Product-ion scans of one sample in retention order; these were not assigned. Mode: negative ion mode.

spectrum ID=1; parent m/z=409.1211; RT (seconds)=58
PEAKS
'59.0136' '5';
'78.9165' '100';
'80.9164' '21';
'119.9745' '8';
'122.9762' '8';
'162.8412' '5';
'184.8232' '5';
'194.0095' '8';
'248.9685' '11';
'257.0061' '5';
'301.8838' '5';
'303.8746' '5';
'370.0474' '5';
'382.1749' '5'

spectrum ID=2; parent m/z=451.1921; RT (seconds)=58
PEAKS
'66.0108' '8';
'78.9177' '100';
'79.9548' '8';
'80.9164' '94';
'97.0624' '8';
'98.9601' '8';
'99.9284' '8';
'115.0392' '8';
'119.9699' '8';
'122.9731' '19';
'129.0141' '8';
'132.0405' '8';
'135.9723' '8';
'137.0609' '8';
'159.0475' '8';
'162.0174' '8';
'194.0134' '19';
'284.8798' '8';
'287.0661' '10';
'290.0573' '8';
'291.1257' '10';
'292.0664' '8';
'294.9024' '8';
'310.1510' '8';
'311.1740' '8';
'323.0858' '8';
'325.0413' '8';
'326.1849' '8';
'329.1663' '8';
'330.0644' '8';
'331.6671' '8';
'333.2045' '8';
'343.0340' '8';
'346.9179' '8';
'347.1352' '8';
'426.0857' '19'

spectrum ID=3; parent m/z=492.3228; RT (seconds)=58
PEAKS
'78.9202' '67';
'80.9152' '67';
'119.9699' '33';
'122.9746' '67';
'194.0115' '33';
'224.8627' '33';
'229.0120' '67';
'250.0495' '33';
'256.0090' '67';
'257.0128' '33';
'260.0293' '33';
'283.0233' '33';
'296.0547' '67';
'297.0493' '33';
'310.0075' '33';
'319.1648' '33';
'349.0439' '29';
'358.0382' '29';
'360.0433' '29';
'364.0596' '29';
'367.2197' '29';
'371.1105' '33';
'371.8337' '29';
'378.2428' '29';
'384.1775' '29';
'385.7547' '29';
'390.2557' '67';
'394.0794' '29';
'402.0280' '67';
'404.0254' '33';
'420.0360' '33';
'430.0341' '100';
'448.0480' '67';
'448.2771' '33';
'451.2216' '33';
'473.9949' '33'

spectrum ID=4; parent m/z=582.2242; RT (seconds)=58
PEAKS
'78.9190' '8';
'80.9164' '100';
'470.2666' '14'

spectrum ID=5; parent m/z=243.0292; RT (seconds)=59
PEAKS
'78.9165' '45';
'79.9586' '14';
'80.9164' '100';
'94.9762' '8';
'96.9586' '32';
'99.9228' '6';
'121.9684' '6';
'122.9715' '46';
'124.0100' '6';
'138.9711' '14';
'152.9832' '6';
'182.9975' '14'

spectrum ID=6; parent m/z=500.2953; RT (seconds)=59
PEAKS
'78.9177' '22';
'80.9177' '11';
'94.9776' '11';
'96.9614' '11';
'108.0158' '9';
'115.0452' '11';
'119.9761' '22';
'122.9793' '22';
'126.9980' '9';
'129.1035' '9';
'129.8567' '9';
'140.0699' '9';
'152.0373' '9';
'152.9953' '9';
'182.8264' '9';
'187.1057' '9';
'194.0154' '22';
'243.1183' '11';
'254.1215' '11';
'299.1651' '32';
'307.2696' '11';
'371.2270' '22';
'376.1576' '11';
'377.0412' '9';
'382.2134' '9';
'394.2440' '9';
'396.0430' '9';
'396.2220' '11';
'398.1096' '9';
'408.2310' '9';
'411.2975' '9';
'420.2780' '9';
'422.3173' '9';
'428.2379' '9';
'438.2326' '22';
'470.2574' '100'

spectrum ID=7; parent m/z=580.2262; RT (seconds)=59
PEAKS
'78.9190' '100';
'470.2635' '16'

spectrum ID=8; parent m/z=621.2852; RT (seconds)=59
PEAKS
'78.9202' '7';
'79.9560' '9';
'80.9126' '4';
'119.9715' '100';
'122.9731' '7';
'182.8284' '4';
'194.0115' '9'

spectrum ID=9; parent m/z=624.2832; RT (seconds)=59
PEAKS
'94.9803' '5';
'119.9699' '7';
'122.9762' '100'

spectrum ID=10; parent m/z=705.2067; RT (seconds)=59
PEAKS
'78.9177' '67';
'80.9177' '100';
'91.0421' '29';
'111.0485' '29';
'121.9715' '29';
'122.9793' '33';
'123.9740' '33';
'194.0134' '33';
'202.9538' '29';
'203.9862' '33';
'221.8844' '29';
'223.8881' '29';
'268.9353' '33';
'339.9644' '33';
'465.2335' '33';
'486.2346' '33';
'503.0679' '29';
'503.2255' '29';
'503.8846' '29';
'506.1015' '29';
'510.2356' '29';
'519.2425' '33';
'531.1292' '33';
'538.2130' '29';
'541.7333' '29';
'543.2422' '29';
'544.2810' '29';
'545.1731' '33';
'563.2358' '33';
'601.2500' '33';
'623.2426' '33';
'624.2217' '33';
'625.1877' '33';
'645.2409' '33';
'661.2527' '33';
'673.2134' '33'

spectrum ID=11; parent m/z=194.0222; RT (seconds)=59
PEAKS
'41.9987' '9';
'79.9573' '83';
'80.9658' '35';
'86.0232' '10';
'106.9799' '14';
'121.9917' '5';
'124.0069' '100'

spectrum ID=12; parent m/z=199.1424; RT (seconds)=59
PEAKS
'59.0147' '5';
'69.0350' '25';
'78.9177' '11';
'79.9548' '55';
'80.9658' '38';
'86.0206' '11';
'96.9586' '16';
'106.9799' '11';
'112.0384' '5';
'121.9902' '5';
'124.0053' '100';
'194.0233' '11'

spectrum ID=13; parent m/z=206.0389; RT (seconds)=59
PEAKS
'61.9888' '12';
'66.0097' '5';
'69.0361' '6';
'78.9202' '66';
'79.9548' '76';
'80.9152' '100';
'81.9538' '24';
'82.9645' '12';
'83.9530' '5';
'84.9876' '5';
'85.9594' '5';
'88.0475' '5';
'94.0295' '5';
'94.9927' '5';
'96.0448' '6';
'96.9669' '5';
'106.0184' '5';
'106.9697' '5';
'108.9849' '6';
'116.0528' '5';
'117.0085' '5';
'118.0200' '5';
'121.9902' '5';
'124.0069' '5';
'129.0540' '5';
'130.0602' '5';
'132.0405' '5';
'135.0464' '6';
'136.0068' '77';
'138.1820' '5';
'139.8505' '5';
'144.0142' '12';
'145.9958' '5';
'147.0300' '5';
'150.0271' '12';
'151.0219' '5'

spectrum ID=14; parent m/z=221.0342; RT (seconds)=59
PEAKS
'41.9987' '7';
'59.0147' '15';
'77.0390' '15';
'78.9202' '11';
'79.9548' '47';
'80.9620' '31';
'86.0219' '15';
'94.9804' '11';
'96.9600' '15';
'100.0409' '7';
'106.9814' '18';
'121.0297' '7';
'121.9948' '11';
'122.9778' '11';
'124.0085' '55';
'134.0342' '7';
'141.0129' '11';
'194.0135' '100'

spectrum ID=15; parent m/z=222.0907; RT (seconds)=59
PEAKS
'78.0425' '7';
'78.9202' '14';
'79.9561' '100';
'80.9645' '18';
'106.9741' '14';
'119.9715' '69';
'124.0053' '18';
'156.1033' '7';
'190.0525' '7';
'194.0154' '11';
'195.0150' '7'

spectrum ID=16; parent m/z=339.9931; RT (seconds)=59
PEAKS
'79.9573' '5';
'80.9152' '6';
'94.9831' '5';
'122.9778' '33';
'124.0038' '6';
'194.0135' '100'

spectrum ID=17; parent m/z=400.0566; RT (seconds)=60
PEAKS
'61.9866' '15';
'68.0113' '6';
'78.9152' '30';
'79.9611' '15';
'80.9165' '100';
'94.9763' '7';
'119.9746' '15';
'122.9793' '7';
'124.0069' '22';
'129.0540' '15';
'158.8473' '15';
'160.8372' '7';
'182.8208' '30';
'194.0076' '97';
'195.0072' '15';
'196.0034' '7';
'203.8979' '7';
'205.8672' '7';
'215.0407' '7';
'243.0220' '7';
'254.0096' '7';
'256.9881' '7';
'258.0006' '6';
'265.0455' '6';
'270.0173' '6';
'276.0102' '7';
'280.9514' '6';
'283.0422' '6';
'292.1121' '6';
'296.0547' '15';
'296.8750' '6';
'297.9098' '7';
'298.0796' '15';
'299.0363' '6';
'382.1146' '7';
'389.0906' '7'

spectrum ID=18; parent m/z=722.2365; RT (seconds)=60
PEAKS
'79.9598' '21';
'80.9165' '100';
'96.9545' '25';
'111.0396' '21';
'119.9700' '25';
'120.9725' '21';
'122.9825' '21';
'182.8284' '21';
'190.0312' '21';
'194.0213' '21';
'203.8979' '21';
'215.9876' '21';
'224.8859' '21';
'252.1651' '21';
'255.2294' '100';
'256.2339' '100';
'265.1256' '21';
'279.9818' '21';
'281.1139' '21';
'285.9102' '21';
'296.0620' '21';
'299.9435' '21';
'340.1278' '21';
'400.1143' '25';
'433.1288' '21';
'466.2314' '21';
'484.2690' '21';
'491.2397' '21';
'502.2299' '21';
'519.2234' '21';
'529.1976' '21';
'538.3338' '21';
'541.2789' '21';
'562.1792' '25';
'640.2959' '50';
'722.2307' '25'

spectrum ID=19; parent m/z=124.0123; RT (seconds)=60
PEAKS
'61.9877' '10';
'79.9586' '100';
'80.9569' '61'

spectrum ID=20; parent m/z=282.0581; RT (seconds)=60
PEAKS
'42.0015' '7';
'43.0019' '7';
'59.0126' '6';
'61.9855' '6';
'78.9202' '21';
'79.9561' '21';
'80.9139' '51';
'81.9551' '6';
'82.9619' '6';
'85.0174' '6';
'94.9776' '14';
'96.9614' '21';
'108.9761' '6';
'110.0423' '6';
'112.0057' '6';
'113.0328' '6';
'114.0315' '6';
'119.9777' '28';
'121.9871' '6';
'122.9715' '28';
'124.0085' '7';
'129.0492' '14';
'130.0618' '21';
'130.8338' '6';
'132.8265' '6';
'133.9919' '14';
'137.0314' '7';
'174.0567' '100';
'184.8214' '6';
'192.0162' '6';
'192.9794' '7';
'194.0154' '14';
'195.0405' '6';
'204.0023' '7';
'237.9986' '14';
'282.0572' '7'

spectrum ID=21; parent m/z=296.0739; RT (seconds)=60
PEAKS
'78.9165' '7';
'79.9561' '12';
'80.9670' '22';
'106.9799' '11';
'121.9917' '6';
'124.0053' '83';
'133.9903' '6';
'144.0260' '4';
'150.0254' '4';
'160.0789' '4';
'161.0600' '7';
'188.0681' '23';
'194.0135' '100';
'226.0507' '9'

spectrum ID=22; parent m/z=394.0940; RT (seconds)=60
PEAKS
'61.9899' '49';
'78.9215' '33';
'79.9548' '33';
'80.9177' '82';
'119.9730' '16';
'122.9715' '49';
'124.0022' '49';
'125.0136' '16';
'129.0540' '33';
'150.0219' '16';
'177.0096' '16';
'188.0430' '16';
'194.0076' '100';
'206.0083' '16';
'229.0035' '16';
'230.0126' '33';
'232.0440' '16';
'245.1099' '14';
'274.0037' '16';
'276.0569' '14';
'277.1040' '14';
'283.0257' '16';
'286.0029' '16';
'287.0757' '14';
'288.0051' '14';
'290.0765' '16';
'295.1125' '14';
'296.0644' '16';
'298.0699' '16';
'298.2543' '14';
'303.0668' '14';
'304.0168' '14';
'307.1588' '14';
'312.0498' '16';
'314.1859' '14';
'319.0444' '14'

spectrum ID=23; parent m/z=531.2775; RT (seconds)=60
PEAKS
'78.9177' '100';
'80.9190' '5';
'194.0096' '8';
'472.2252' '9';
'487.2454' '25'

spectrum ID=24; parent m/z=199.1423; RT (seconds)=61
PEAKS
'51.0300' '17';
'55.0212' '17';
'61.9888' '17';
'66.0348' '17';
'69.0374' '100';
'78.9191' '60';
'79.9524' '20';
'80.9178' '100';
'81.9513' '17';
'83.0478' '20';
'87.0456' '17';
'96.0090' '17';
'96.9601' '80';
'98.0021' '40';
'99.8962' '17';
'109.0686' '40';
'111.0856' '20';
'116.9311' '17';
'120.0301' '17';
'121.0128' '17';
'125.0200' '17';
'135.0466' '17';
'140.9797' '20';
'151.0048' '17';
'152.0271' '17';
'155.9928' '17';
'197.0773' '17';
'199.1442' '20'

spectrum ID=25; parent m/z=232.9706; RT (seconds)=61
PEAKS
'78.9203' '11';
'79.9586' '11';
'80.9165' '100';
'81.9526' '8';
'97.0265' '8';
'104.9188' '8';
'129.0525' '8';
'145.0668' '8';
'150.0909' '11';
'189.0176' '8'

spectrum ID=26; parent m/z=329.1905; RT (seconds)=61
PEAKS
'42.0033' '25';
'59.0159' '25';
'69.0327' '50';
'71.0473' '25';
'78.9178' '75';
'79.9612' '50';
'80.9165' '100';
'83.0478' '50';
'91.0623' '25';
'94.9804' '21';
'95.9498' '21';
'96.9615' '25';
'100.9270' '21';
'119.9762' '50';
'121.0685' '25';
'121.9639' '25';
'122.9701' '50';
'125.9441' '25';
'129.0557' '75';
'129.9625' '25';
'138.9762' '25';
'150.0135' '25';
'159.0795' '25';
'171.0774' '25';
'177.0921' '25';
'182.8304' '25';
'187.0751' '50';
'204.0406' '25';
'215.1480' '50';
'233.1501' '25';
'239.1448' '25';
'267.1800' '50';
'269.0831' '25';
'302.1064' '25';
'311.0033' '25';
'311.1644' '25'

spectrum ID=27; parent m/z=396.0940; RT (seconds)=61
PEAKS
'59.0137' '8';
'61.9899' '32';
'73.0272' '7';
'78.9166' '100';
'79.9574' '16';
'80.9178' '16';
'91.0582' '7';
'96.0558' '7';
'96.9573' '16';
'98.0313' '7';
'122.9763' '16';
'124.0117' '8';
'163.0459' '8';
'178.8449' '8';
'194.0117' '16';
'196.0153' '8';
'214.0569' '8';
'239.9735' '8';
'246.9484' '7';
'250.0409' '7';
'254.1083' '7';
'258.0798' '7';
'260.0907' '7';
'264.1976' '7';
'266.0671' '7';
'266.1749' '7';
'267.1662' '8';
'271.0761' '7';
'271.9816' '7';
'272.0836' '7';
'273.0116' '7';
'277.0457' '7';
'287.9123' '7';
'292.0595' '8';
'315.1433' '8';
'316.0671' '8'

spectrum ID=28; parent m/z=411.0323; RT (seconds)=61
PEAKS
'59.0148' '4';
'78.9191' '26';
'80.9153' '15';
'124.0054' '10';
'194.0097' '100';
'382.9119' '7'

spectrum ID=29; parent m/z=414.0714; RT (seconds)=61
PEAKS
'78.9215' '11';
'80.9153' '100';
'119.9762' '5';
'124.0070' '5';
'194.0097' '9';
'195.0211' '7';
'277.2188' '5';
'412.1192' '5'

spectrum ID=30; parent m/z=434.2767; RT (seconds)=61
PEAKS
'61.9911' '5';
'78.9191' '71';
'80.9153' '100';
'124.0070' '5';
'129.0509' '5';
'154.0158' '14';
'160.8427' '29';
'194.0136' '8';
'414.2044' '5'

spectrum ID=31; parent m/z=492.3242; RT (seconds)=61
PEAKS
'78.9141' '50';
'80.9203' '50';
'96.9629' '50';
'119.9731' '50';
'122.9810' '75';
'124.0101' '25';
'128.0169' '25';
'129.0557' '25';
'135.9692' '25';
'182.8210' '25';
'194.0078' '50';
'204.0004' '25';
'230.0320' '25';
'310.0400' '21';
'322.1850' '21';
'328.0458' '21';
'336.9219' '21';
'345.0623' '21';
'351.0214' '21';
'367.0855' '21';
'368.1579' '21';
'376.0517' '21';
'376.2834' '21';
'384.1091' '21';
'388.1158' '25';
'392.0488' '21';
'402.0368' '25';
'404.1303' '21';
'405.0009' '21';
'426.2283' '25';
'430.0317' '100';
'434.2559' '100';
'448.0396' '25';
'448.1943' '25';
'473.9832' '25';
'490.7761' '25'

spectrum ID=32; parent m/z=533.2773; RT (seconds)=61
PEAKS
'78.9191' '10';
'80.9165' '100';
'122.9748' '6';
'129.0509' '6';
'461.2234' '6';
'474.2402' '40';
'489.2611' '85';
'492.2903' '15'

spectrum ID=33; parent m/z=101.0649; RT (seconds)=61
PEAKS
'42.0033' '100';
'44.9976' '86';
'57.9990' '100';
'83.9569' '86'

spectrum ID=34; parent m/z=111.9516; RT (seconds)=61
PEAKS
'79.9574' '100'

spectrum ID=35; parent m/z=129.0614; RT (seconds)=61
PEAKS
'41.0030' '14';
'42.0015' '4';
'43.0176' '14';
'44.9976' '4';
'51.0229' '9';
'53.0411' '4';
'57.0324' '5';
'67.0183' '24';
'69.0350' '100';
'70.0205' '4';
'78.9178' '4';
'79.9612' '19';
'83.0503' '62';
'83.9569' '4';
'85.0680' '4';
'91.0140' '4';
'101.0584' '9';
'129.0605' '5'

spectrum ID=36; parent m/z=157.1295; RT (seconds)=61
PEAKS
'41.9988' '75';
'43.0195' '21';
'45.9948' '21';
'50.0022' '21';
'57.0313' '21';
'57.9744' '21';
'59.0126' '100';
'61.0146' '25';
'67.0148' '25';
'75.0124' '21';
'76.9650' '21';
'78.9215' '25';
'79.9549' '50';
'80.9646' '50';
'83.0465' '25';
'93.0361' '25';
'93.9778' '21';
'95.9526' '21';
'96.9643' '21';
'98.9546' '21';
'111.0797' '21';
'112.0460' '21';
'115.9197' '21';
'121.0267' '25';
'127.0029' '21';
'128.0503' '21';
'129.0525' '21';
'138.9662' '21'

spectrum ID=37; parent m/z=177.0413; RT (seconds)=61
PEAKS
'79.9574' '100';
'80.9165' '13';
'150.0203' '17'

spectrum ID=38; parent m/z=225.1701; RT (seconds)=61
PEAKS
'44.9966' '6';
'59.0115' '28';
'61.9855' '6';
'78.9191' '6';
'79.9549' '20';
'80.9153' '55';
'81.0329' '6';
'83.0516' '16';
'85.0330' '6';
'94.9846' '13';
'101.0612' '6';
'122.9732' '28';
'124.0117' '6';
'129.0541' '100';
'149.0065' '16'

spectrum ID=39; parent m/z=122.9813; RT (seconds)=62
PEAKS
'79.9587' '100'

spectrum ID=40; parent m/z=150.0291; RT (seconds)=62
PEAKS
'41.9988' '56';
'79.9587' '100';
'94.9791' '4';
'122.9733' '4'

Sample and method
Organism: Haliotis discus hannai
Mass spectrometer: ABI Sciex 5600 TripleTOF
Study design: Juvenile Pacific abalone were acclimated at 10 °C or 30 °C for 62 days, then exposed to acute 31 °C heat stress. Hepatopancreas metabolomes were compared before and after heat exposure to study metabolic adaptation to heat.
Treatment: 31 °C acute heat for 3 hours
Acclimation: 30 °C for 62 days
Method: negative ion mode, HILIC
Material: hepatopancreas
This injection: heat exposure: group H exposure to 31°C for 3hours
Title: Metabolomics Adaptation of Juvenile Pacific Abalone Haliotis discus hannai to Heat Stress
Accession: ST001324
